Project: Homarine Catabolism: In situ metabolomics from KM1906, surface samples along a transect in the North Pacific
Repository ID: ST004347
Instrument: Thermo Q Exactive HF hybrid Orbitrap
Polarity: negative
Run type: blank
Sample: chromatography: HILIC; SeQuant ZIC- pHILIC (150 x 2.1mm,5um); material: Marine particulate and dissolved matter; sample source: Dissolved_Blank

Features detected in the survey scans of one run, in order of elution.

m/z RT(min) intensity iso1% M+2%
87.008 6.79 4.6e4 - -
132.056 6.80 3.5e5 - -
210.059 6.80 3.5e5 - -
120.056 6.80 1.6e5 - -
118.040 6.80 1.3e5 - -
122.071 6.80 1.1e5 - -
147.067 6.80 1.0e5 - -
121.051 6.80 9.9e4 - -
93.019 6.80 9.5e4 - -
150.066 6.80 8.6e4 - -
374.969 6.80 8.2e4 - -
101.023 6.82 1.5e5 - -
249.970 6.82 6.5e4 - -
71.013 6.83 1.1e5 - -
88.039 6.83 6.8e4 - -
211.912 6.85 3.5e5 - -
162.959 6.85 1.3e5 - -
411.090 6.85 6.4e4 - -
283.630 6.86 7.8e4 - -
114.935 6.88 2.4e5 - -
85.028 6.88 2.2e5 - -
215.082 6.88 8.0e4 - -
312.899 6.88 7.2e4 - -
72.992 6.88 6.7e4 - -
119.034 6.89 9.6e4 - -
124.043 6.89 6.2e4 - -
332.884 6.91 9.3e4 - -
157.011 6.91 8.0e4 - -
107.024 6.91 6.9e4 - -
117.055 6.92 1.1e5 - -
107.049 6.92 6.3e4 - -
100.039 6.92 4.8e4 - -
94.029 6.92 4.7e4 - -
124.020 6.92 4.0e4 - -
212.235 6.94 2.6e5 - -
212.131 6.94 1.5e5 - -
122.967 6.94 1.4e5 - -
216.921 6.94 1.0e5 - -
115.003 6.94 7.0e4 - -
166.957 6.94 6.0e4 - -
